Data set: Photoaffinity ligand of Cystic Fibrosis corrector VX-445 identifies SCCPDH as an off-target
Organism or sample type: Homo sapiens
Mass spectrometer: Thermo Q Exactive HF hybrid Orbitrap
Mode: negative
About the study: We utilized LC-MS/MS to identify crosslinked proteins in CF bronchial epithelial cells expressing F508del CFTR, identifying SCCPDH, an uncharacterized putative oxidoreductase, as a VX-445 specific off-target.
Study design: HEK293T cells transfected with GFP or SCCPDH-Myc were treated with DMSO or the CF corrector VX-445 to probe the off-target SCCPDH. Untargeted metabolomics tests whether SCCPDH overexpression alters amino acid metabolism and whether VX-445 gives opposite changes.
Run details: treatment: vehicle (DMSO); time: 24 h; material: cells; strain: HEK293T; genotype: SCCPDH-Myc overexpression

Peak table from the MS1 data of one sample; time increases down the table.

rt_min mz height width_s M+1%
5.23 293.049 2.6e4 7 -
5.23 307.002 2.3e4 41 -
5.23 215.032 2.1e5 6 7
5.23 351.009 2.8e4 26 -
5.23 361.107 2.4e4 4 -
5.23 198.074 8.8e4 4 9
5.24 151.060 1.3e5 7 -
5.24 116.928 8.4e4 14 -
5.24 276.018 5.3e4 5 -
5.24 180.972 2.2e4 7 -
5.25 128.996 2.2e4 7 -
5.25 282.084 9.7e4 5 -
5.26 282.021 2.5e4 2 -
5.26 204.004 3.1e4 3 -
5.26 231.023 8.1e4 2 -
5.27 326.109 1.6e5 2 15
5.27 116.034 9.8e4 3 -
5.27 74.025 5.0e4 3 -
5.27 298.114 2.6e4 3 -
5.27 214.033 1.4e5 3 7
5.27 315.081 8.3e4 2 15
5.27 98.025 7.6e4 3 -
5.27 104.035 2.7e4 3 -
5.28 367.136 3.0e4 2 -
5.28 331.055 5.7e4 2 -
5.28 269.088 4.8e4 2 -
5.28 71.014 2.3e4 6 -
5.29 179.056 1.2e5 7 8
5.29 225.061 3.3e4 7 -
5.29 465.917 2.4e4 2 -
5.30 107.025 3.5e4 18 -
5.30 549.879 2.5e4 2 -
5.30 230.007 1.4e5 3 -
5.30 397.930 4.7e4 3 -
5.30 214.048 3.7e4 3 17
5.30 481.891 5.3e4 2 -
5.31 565.853 4.7e4 2 13
5.31 649.815 3.3e4 3 -
5.31 532.793 3.8e4 3 -
5.31 733.777 2.7e4 2 20
5.37 214.919 1.3e5 2 -
5.37 885.116 4.5e4 2 -
5.38 803.152 5.1e4 6 -
5.38 1011.058 3.0e4 7 -
5.39 843.632 2.3e5 8 -
5.39 130.963 1.7e5 3 -
5.39 718.192 3.3e4 3 -
5.39 1013.056 3.1e4 7 -
5.39 717.192 2.9e4 6 -
5.40 759.671 1.9e5 7 59
5.40 214.919 1.6e5 4 -
5.40 468.801 1.0e5 5 -
5.40 886.115 6.3e4 8 -
5.40 846.630 2.6e4 7 -
5.40 968.575 2.4e5 7 75
5.40 552.762 1.1e5 5 16
5.40 1012.555 1.1e5 8 66
5.40 720.687 9.2e4 5 13
5.40 844.134 6.2e4 7 -
5.40 928.096 6.1e4 6 93
5.40 760.172 5.5e4 4 61
5.40 970.076 5.3e4 6 -
5.40 969.077 3.3e4 7 -
5.40 927.594 1.9e5 7 79
5.40 844.632 1.5e5 8 -
5.40 300.878 5.5e4 5 -
5.40 801.154 5.3e4 7 -
5.40 843.135 4.5e4 7 -
5.40 927.096 4.4e4 4 -
5.40 804.152 3.3e4 3 -
5.40 676.708 3.0e4 5 -
5.41 717.691 1.5e5 8 -
5.41 804.649 8.7e4 7 17
5.41 1010.556 7.7e4 7 -
5.41 972.572 7.0e4 8 -
5.41 759.173 4.2e4 7 -
5.41 842.633 1.5e5 8 -
5.41 926.595 1.2e5 7 -
5.41 384.840 8.4e4 5 -
5.41 636.724 8.3e4 6 -
5.41 1012.057 4.1e4 8 -
5.41 972.075 3.2e4 2 -
5.41 172.985 2.6e4 8 -
5.42 758.671 1.5e5 8 -
5.42 1011.555 1.2e5 7 -
5.42 845.631 8.4e4 7 -
5.42 929.593 7.9e4 7 41
5.42 887.114 5.3e4 7 47
5.42 971.076 4.9e4 6 167
5.42 719.690 4.4e4 7 -
5.42 845.133 4.2e4 4 51
5.42 761.669 5.1e4 8 36
5.42 551.768 4.9e4 5 -
5.42 213.924 4.7e4 5 -
5.43 888.611 8.8e4 7 -
5.43 674.709 4.4e4 7 -
5.43 887.613 9.0e4 7 -
5.43 802.153 6.3e4 7 -
5.43 675.709 5.1e4 7 -
5.46 961.588 2.4e4 5 71
5.46 112.985 1.7e5 2 -
5.47 877.627 3.3e4 3 57
5.47 919.607 2.7e4 4 80
5.49 835.646 2.3e4 5 66
5.49 567.851 2.3e4 4 -
5.50 483.890 2.7e4 4 -
5.50 399.928 2.5e4 5 -
5.51 232.005 9.2e4 6 7
5.51 700.717 3.2e4 4 -
5.51 784.679 3.1e4 4 -
5.51 532.793 6.0e4 5 -
5.51 616.755 4.2e4 4 -
5.52 289.102 9.1e4 4 17
5.52 333.092 3.6e4 4 -
5.53 448.831 5.7e4 6 -
5.54 364.870 6.9e4 6 -
5.54 152.986 4.5e4 4 -
5.54 196.947 3.3e4 5 -
5.54 280.908 6.4e4 5 -
5.54 216.031 3.3e4 4 -
5.55 516.819 2.2e4 4 -
5.57 348.896 2.8e4 4 -
5.57 264.935 2.5e4 4 -
5.57 174.955 2.5e4 8 -
5.58 167.020 9.5e4 3 -
5.58 71.014 2.8e4 6 -
5.58 157.011 2.3e4 4 -
5.58 179.056 1.8e5 6 7
5.58 208.072 2.6e4 8 -
5.59 269.088 9.4e4 2 -
5.59 119.034 2.7e4 7 -
5.60 469.283 2.7e4 3 -
5.60 266.088 2.4e4 4 -
5.60 299.121 2.3e4 4 -
5.61 128.035 6.3e4 7 -
5.61 187.108 5.5e4 4 -
5.61 105.019 4.8e4 3 -
5.62 187.072 1.6e5 4 9
5.62 203.067 8.5e4 4 -
5.62 555.484 6.3e4 3 26
5.62 153.123 5.0e4 4 -
5.62 175.035 2.1e5 4 6
5.62 206.103 1.3e5 4 9
5.62 385.322 7.8e4 4 15
5.62 473.245 5.2e4 4 -
5.62 198.991 3.0e4 3 -
5.62 283.147 2.7e4 6 -
5.63 132.029 1.7e5 4 6
5.63 285.073 1.6e5 4 14
5.63 173.056 7.0e4 4 -
5.63 275.089 5.9e4 4 18
5.63 173.009 4.9e4 3 -
5.63 378.098 4.8e4 4 21
5.63 101.024 4.7e4 5 -
5.63 197.149 3.4e4 4 -
5.63 289.068 3.2e4 4 -
5.63 259.130 2.3e4 4 -
5.64 92.996 7.7e4 23 -
5.64 154.965 7.2e4 3 -
5.64 243.062 5.9e4 3 -
5.64 147.029 5.0e4 5 -
5.64 146.082 4.9e4 4 -
5.64 94.981 2.8e4 3 -
5.64 302.099 1.6e5 4 12
5.64 96.960 4.3e4 4 -
5.64 220.988 3.7e4 4 -
5.64 217.013 3.5e4 4 -
5.64 88.040 2.6e4 4 -
5.65 185.006 5.0e4 4 -
5.65 138.970 4.1e4 3 -
5.65 490.224 5.5e4 3 22
5.65 240.051 2.6e4 4 -
5.65 152.996 2.6e4 26 -
5.66 202.997 1.5e5 3 6
5.66 235.003 3.7e4 4 -
5.66 218.988 2.7e4 33 -
5.66 285.001 2.4e4 6 -
5.66 115.920 2.2e4 10 -
5.66 302.052 1.8e5 4 14
5.66 231.931 9.5e4 4 -
5.67 106.040 1.0e5 1 -
5.67 96.970 5.4e4 22 -
5.67 188.981 6.9e4 3 -
5.67 82.954 3.4e4 3 -
5.67 341.004 3.4e4 31 -
5.67 136.862 2.3e4 4 -
5.68 256.059 2.8e4 4 -
5.68 187.941 2.2e4 5 -
5.68 325.065 2.6e4 7 -
5.69 144.991 3.6e4 22 -
5.69 176.998 2.7e4 22 -
5.69 226.995 2.6e4 28 -
5.69 291.007 3.7e4 29 -
5.69 342.044 7.2e4 4 -
5.69 358.018 2.6e4 4 -
5.70 134.865 4.0e4 17 -
5.70 132.867 1.1e5 18 -
5.71 134.864 6.0e4 17 -
5.71 106.040 7.5e4 1 -
5.71 83.025 2.4e4 18 -
5.72 136.862 2.8e4 12 -
5.73 146.938 2.9e4 20 -
5.74 161.045 2.6e4 21 -
5.74 71.014 3.3e4 15 -
5.74 242.052 2.8e4 17 -
5.75 179.056 2.1e5 19 7
5.75 225.061 6.7e4 20 -
5.76 102.957 3.0e4 14 -
5.76 215.033 1.9e5 16 -
5.76 293.049 3.0e4 18 -
5.77 190.928 5.4e4 15 -
5.78 289.102 3.0e4 6 -
5.79 269.088 5.9e4 14 -
5.83 217.030 6.2e4 16 -
5.85 174.956 4.6e4 15 -
5.85 316.948 2.9e4 11 -
5.88 355.020 2.9e4 30 -
5.89 308.998 2.8e4 29 -
5.89 146.987 2.3e4 23 -
5.89 170.987 3.5e4 26 -
5.89 241.010 3.2e4 26 -
5.89 209.004 2.7e4 25 -
5.90 323.013 3.0e4 30 -
5.91 264.028 4.0e4 5 16
5.91 94.995 4.0e4 27 -
5.91 391.001 2.3e4 32 -
5.92 116.928 8.6e4 19 -
5.92 360.130 4.4e4 5 18
5.92 130.992 2.7e4 26 -
5.92 332.016 2.5e4 5 -
5.92 238.025 4.1e4 4 -
5.93 399.096 4.2e4 3 25
5.93 373.010 3.2e4 31 -
5.93 265.044 4.0e4 4 -
5.93 146.965 3.8e4 11 -
5.93 451.110 3.5e4 4 -
5.93 357.089 2.7e4 7 -
5.93 351.009 2.5e4 28 -
5.94 259.001 3.8e4 28 -
5.94 273.017 2.8e4 27 -
5.94 84.009 2.6e4 21 -
5.94 172.957 3.2e4 5 -
5.94 405.104 2.7e4 5 23
5.95 519.097 3.3e4 3 24
5.95 316.041 1.3e5 6 13
5.95 587.086 2.6e4 2 -
5.96 129.975 4.6e4 4 -
5.96 157.011 4.4e4 3 -
5.96 384.029 1.2e5 3 17
5.96 208.072 2.2e4 21 -
5.97 452.017 9.4e4 3 24
5.97 338.024 2.3e4 3 -
5.97 406.011 2.2e4 4 40
5.97 116.071 1.6e5 9 -
5.97 192.109 1.1e5 6 7
5.97 520.004 6.3e4 3 28
5.97 184.059 8.3e4 5 -
5.97 587.992 5.8e4 3 20
5.97 464.059 2.5e4 5 -
5.97 328.084 2.5e4 5 -
5.97 523.996 2.5e4 4 -
5.97 396.071 2.2e4 4 -
5.98 124.121 2.1e5 9 8
5.98 655.980 4.6e4 3 21
5.98 668.022 3.4e4 4 -
5.98 600.035 3.2e4 4 -
5.98 532.047 2.7e4 4 -
5.98 727.960 2.7e4 3 -
5.99 723.968 5.9e4 3 16
5.99 791.955 2.7e4 2 -
5.99 659.972 2.7e4 3 -
5.99 591.984 2.6e4 3 -
5.99 803.998 2.8e4 3 -
6.00 113.988 1.2e5 2 -
6.01 736.011 3.1e4 3 -
6.01 760.410 2.3e4 3 -
6.01 832.424 3.8e4 3 -
6.01 798.430 3.7e4 4 -
6.01 764.436 3.4e4 4 -
6.01 866.417 3.1e4 3 -
6.01 968.399 2.6e4 3 -
6.01 794.404 2.6e4 4 -
6.01 116.071 1.3e5 4 -
6.01 696.448 2.7e4 3 -
6.01 934.405 2.6e4 4 -
6.02 900.411 3.1e4 3 -
6.02 730.442 3.7e4 3 -
6.02 828.398 2.4e4 4 -
6.03 896.385 3.1e4 4 -
6.04 114.989 1.1e5 1 -
6.06 124.121 1.4e5 4 -
6.07 1031.854 2.6e4 8 -
6.07 657.388 4.3e4 11 -
6.08 764.379 5.4e4 10 -
6.08 997.828 4.5e4 5 -
6.08 895.846 3.5e4 6 -
6.09 929.372 8.8e4 9 -
6.09 793.397 1.1e5 8 -
6.09 725.409 7.8e4 10 -
6.09 997.359 7.6e4 8 -
6.09 182.977 2.4e4 6 -
6.10 996.824 1.7e5 9 -
6.10 759.370 7.5e4 9 -
6.10 861.920 6.5e4 9 -
6.10 963.333 5.7e4 8 -
6.10 454.927 4.4e4 9 -
6.10 1036.329 3.2e4 6 -
6.10 589.902 9.2e4 11 -
6.10 974.162 5.2e4 4 -
6.11 827.358 6.9e4 9 -
6.11 997.326 4.7e4 9 -
6.11 318.952 4.6e4 8 -
6.11 386.006 4.0e4 6 -
6.11 963.867 3.7e4 4 -
6.11 894.843 1.9e5 9 -
6.11 861.351 8.3e4 8 57
6.11 725.877 6.9e4 11 30
6.11 793.865 5.6e4 11 -
6.11 929.340 5.3e4 10 -
6.11 453.993 5.2e4 6 22
6.11 1042.483 2.8e4 5 -
6.11 622.892 1.2e5 9 -
6.11 997.183 2.7e4 3 -
6.11 974.496 2.4e4 5 -
6.12 589.969 6.0e4 9 -
6.12 793.899 3.7e4 9 -
6.12 929.874 3.6e4 8 -
6.12 928.837 2.3e5 9 -
6.12 962.831 1.3e5 9 33
6.12 691.382 8.4e4 8 43
6.12 793.364 8.0e4 10 -
6.12 895.346 7.0e4 7 -
6.12 657.957 5.7e4 10 -
6.12 1031.888 2.2e4 8 -
6.13 1030.818 1.1e5 8 -
6.13 725.376 8.8e4 9 -
6.13 929.907 5.4e4 8 -
6.13 1042.150 4.7e4 7 -
6.13 385.939 1.1e5 7 38
6.13 895.378 1.0e5 8 -
6.13 861.385 9.7e4 8 -
6.13 963.365 8.3e4 8 29
6.13 900.355 5.2e4 9 -
6.13 1019.487 4.7e4 2 -
6.13 951.500 4.6e4 3 -
6.13 521.981 4.4e4 7 -
6.13 861.886 3.7e4 8 -
6.13 590.903 3.6e4 10 -
6.13 759.904 3.5e4 5 -
6.13 623.394 3.3e4 7 -
6.13 1031.320 3.1e4 7 -
6.13 1042.508 2.4e4 7 -
6.14 114.989 1.7e5 6 -
6.14 827.391 1.2e5 8 -
6.14 827.893 5.3e4 3 -
6.14 930.375 2.2e4 4 -
6.14 182.043 6.6e4 8 -
6.14 250.965 4.4e4 8 -
6.15 1031.353 7.3e4 4 15
6.15 181.976 6.2e4 8 -
6.15 318.018 2.5e4 7 -
6.15 759.403 8.8e4 9 -
6.15 929.840 4.3e4 9 -
6.15 725.911 3.8e4 8 -
6.15 895.880 3.7e4 8 -
6.15 657.421 3.1e4 6 -
6.15 191.994 2.0e5 12 -
6.15 114.055 1.2e5 8 -
6.15 997.894 3.9e4 9 -
6.16 793.932 6.4e4 10 -
6.16 259.982 5.5e4 12 -
6.16 1002.335 3.3e4 3 -
6.16 832.367 6.3e4 9 -
6.16 866.895 3.6e4 4 -
6.16 968.342 3.5e4 9 37
6.16 934.883 2.9e4 4 -
6.17 725.944 6.8e4 10 -
6.17 934.348 4.0e4 3 -
6.17 1002.870 2.3e4 3 -
6.17 691.415 5.3e4 9 -
6.17 895.913 2.8e4 3 -
6.17 356.999 2.6e4 1 -
6.17 968.877 2.5e4 3 -
6.17 963.901 2.3e4 8 -
6.18 798.373 5.5e4 9 -
6.18 871.871 4.0e4 4 -
6.18 696.391 3.9e4 5 -
6.18 827.926 2.7e4 9 -
6.18 866.361 5.4e4 10 -
6.18 730.385 4.2e4 7 -
6.18 832.902 2.6e4 4 -
6.18 112.983 4.7e4 2 -
6.18 79.957 4.1e4 6 -
6.18 900.889 3.6e4 3 -
6.18 798.908 2.5e4 5 -
6.19 339.008 3.0e4 34 -
6.19 764.914 2.3e4 5 -
6.20 803.884 6.1e4 4 20
6.20 667.908 7.9e4 6 13
6.20 735.896 7.5e4 4 13
